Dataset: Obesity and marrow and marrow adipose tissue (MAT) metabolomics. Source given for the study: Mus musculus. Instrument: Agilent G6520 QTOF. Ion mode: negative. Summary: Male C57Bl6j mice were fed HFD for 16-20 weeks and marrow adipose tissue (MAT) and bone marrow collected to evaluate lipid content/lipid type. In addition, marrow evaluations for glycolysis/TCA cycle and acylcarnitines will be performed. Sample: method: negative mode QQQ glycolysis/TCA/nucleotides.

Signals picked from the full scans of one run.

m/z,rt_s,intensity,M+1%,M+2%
809.377,135,1.3e3,-,-
841.387,135,1.2e3,-,-
762.361,135,9.0e2,-,-
879.424,135,8.8e2,-,-
493.220,136,2.2e3,-,-
794.953,136,1.8e3,-,-
894.946,136,1.6e3,-,-
155.867,136,1.6e3,-,-
853.400,136,1.3e3,-,-
803.400,136,1.2e3,-,-
153.870,137,2.0e3,-,-
844.952,137,2.0e3,-,-
744.956,137,1.9e3,-,-
944.946,137,1.7e3,-,-
169.835,137,1.2e3,-,-
201.804,137,1.1e3,-,-
680.961,137,1.0e3,-,-
171.832,137,8.9e2,-,-
430.978,138,2.1e3,-,-
480.974,138,1.3e3,-,-
694.960,138,1.2e3,-,-
580.968,138,1.0e3,-,-
130.994,139,1.8e3,-,-
132.869,139,1.3e3,-,-
280.986,140,1.7e3,-,-
111.003,140,1.1e3,-,-
463.266,140,9.6e2,-,-
530.972,140,8.7e2,-,-
191.021,140,7.9e2,-,-
461.269,141,2.1e3,-,-
444.976,141,1.5e3,-,-
164.839,141,1.2e3,-,-
253.218,141,1.1e3,-,-
494.973,141,9.5e2,-,-
315.071,142,1.0e3,-,-
230.989,143,1.8e3,-,-
289.056,143,1.7e3,-,-
375.134,144,2.0e3,-,-
180.992,144,1.8e3,-,-
359.119,144,1.1e3,-,-
277.098,144,8.7e2,-,-
274.052,145,1.4e3,-,-
507.512,145,8.9e2,-,-
375.136,146,2.1e3,28,-
263.056,148,1.6e3,-,-
321.213,148,1.2e3,-,-
351.222,148,8.7e2,-,-
289.061,149,1.5e3,-,-
381.235,149,1.4e3,-,-
465.304,149,1.2e3,-,-
250.039,149,1.0e3,-,-
250.984,149,8.6e2,-,-
225.082,149,8.1e2,-,-
337.207,150,2.2e3,-,-
288.068,150,1.0e3,-,-
332.921,150,9.8e2,-,-
314.909,151,1.2e3,-,-
307.196,151,1.2e3,-,-
257.929,151,9.8e2,-,-
288.065,151,8.7e2,-,-
323.193,152,9.5e2,-,-
353.204,153,2.1e3,22,-
263.059,153,1.4e3,-,-
397.231,153,1.2e3,-,-
279.166,154,1.7e3,-,-
423.423,154,1.2e3,41,-
409.406,154,9.2e2,-,-
395.390,154,9.0e2,-,-
317.097,155,1.1e3,-,-
381.376,156,1.1e3,38,-
473.272,156,8.3e2,-,-
383.356,156,8.3e2,-,-
426.971,157,1.2e3,-,-
367.361,158,1.5e3,36,-
276.053,158,9.3e2,-,-
493.430,158,8.6e2,-,-
624.324,159,9.9e2,-,-
488.278,159,7.9e2,-,-
299.205,161,1.2e3,29,-
268.903,161,9.3e2,-,-
250.040,162,1.1e3,-,-
311.913,162,1.0e3,-,-
250.980,162,8.4e2,-,-
111.003,163,9.9e2,-,-
280.986,164,1.3e3,-,-
193.059,164,9.1e2,-,-
339.329,166,1.3e3,-,-
331.100,166,8.6e2,-,-
253.018,166,8.1e2,-,-
325.311,167,1.1e3,-,-
239.070,168,1.1e3,-,-
317.096,169,8.6e2,-,-
779.395,171,1.1e3,46,-
276.056,171,9.8e2,-,-
356.999,171,8.8e2,-,-
149.047,172,1.3e3,-,-
409.335,172,8.2e2,-,-
329.097,174,1.2e3,-,-
430.134,174,1.1e3,-,-
649.318,175,1.3e3,36,-
250.043,175,1.2e3,-,-
292.895,175,1.1e3,-,-
211.069,175,1.0e3,-,-
347.093,176,8.4e2,-,-
735.369,177,8.6e2,54,-
749.385,177,7.9e2,-,-
705.362,178,1.2e3,-,-
171.104,178,1.1e3,-,-
751.378,178,1.0e3,-,-
795.406,178,9.6e2,-,-
691.359,178,9.0e2,-,-
765.387,178,8.9e2,-,-
515.274,178,8.2e2,51,-
275.111,178,8.1e2,-,-
707.362,179,1.2e3,-,-
393.021,179,1.1e3,-,-
489.271,179,1.1e3,-,-
677.345,179,9.7e2,-,-
719.360,179,8.9e2,-,-
689.351,179,8.6e2,-,-
543.281,179,8.5e2,-,-
212.982,179,8.4e2,-,-
187.100,179,8.1e2,-,-
330.975,180,1.1e3,-,-
299.203,180,1.1e3,-,-
577.282,180,9.7e2,-,-
631.318,180,9.2e2,-,-
312.047,181,2.0e3,-,-
633.318,181,1.5e3,-,-
617.318,181,8.8e2,-,-
293.179,181,8.5e2,-,-
233.051,182,1.1e3,-,-
661.355,182,8.3e2,-,-
279.235,183,1.9e3,16,-
487.278,183,1.6e3,-,-
737.373,183,9.4e2,-,-
120.040,184,1.1e3,-,-
351.227,184,8.4e2,-,-
663.338,185,1.2e3,-,-
647.332,185,1.2e3,-,-
517.270,186,1.9e3,-,-
649.334,186,1.6e3,-,-
755.376,186,8.6e2,-,-
349.019,186,8.3e2,-,-
179.059,186,8.1e2,-,-
390.025,187,2.0e3,-,-
665.339,187,2.0e3,-,-
230.987,187,1.4e3,-,-
473.248,187,9.0e2,-,-
693.352,187,8.7e2,-,-
135.051,188,1.9e3,-,-
303.235,188,1.2e3,-,-
265.150,188,8.9e2,-,-
143.038,188,8.8e2,-,-
253.220,189,1.6e3,-,-
315.048,189,8.3e2,-,-
781.395,189,8.1e2,-,-
253.023,189,8.0e2,-,-
721.366,190,1.2e3,-,-
631.325,190,8.5e2,-,-
723.364,191,1.3e3,-,-
263.057,191,1.2e3,-,-
387.172,192,1.8e3,-,-
575.297,192,1.6e3,-,-
739.373,192,1.5e3,36,-
677.336,192,1.2e3,-,-
559.286,192,1.1e3,-,-
695.346,192,1.0e3,-,-
257.929,192,9.2e2,-,-
275.108,192,8.8e2,-,-
608.301,192,8.5e2,-,-
535.255,193,1.7e3,-,-
635.332,193,1.6e3,-,-
488.266,193,1.0e3,-,-
501.265,194,1.5e3,-,-
619.321,194,1.4e3,38,-
463.224,194,1.2e3,-,-
447.205,194,1.2e3,-,-
691.360,194,1.1e3,42,-
679.342,194,1.1e3,-,-
573.300,194,9.7e2,-,-
471.242,194,9.5e2,-,-
345.098,195,1.8e3,-,-
577.291,195,1.6e3,-,-
487.266,195,1.6e3,-,-
314.046,195,1.5e3,-,-
191.058,195,1.4e3,-,-
177.043,195,1.1e3,-,-
443.149,196,1.9e3,-,-
561.288,196,1.4e3,47,100
605.314,196,1.3e3,44,-
329.097,196,1.3e3,-,-
430.135,196,1.0e3,-,-
737.382,196,9.5e2,-,-
683.331,196,9.2e2,-,-
330.978,197,1.2e3,-,-
515.267,197,1.2e3,55,-
603.313,197,1.0e3,-,-
666.338,197,9.5e2,-,-
753.378,197,9.3e2,-,-
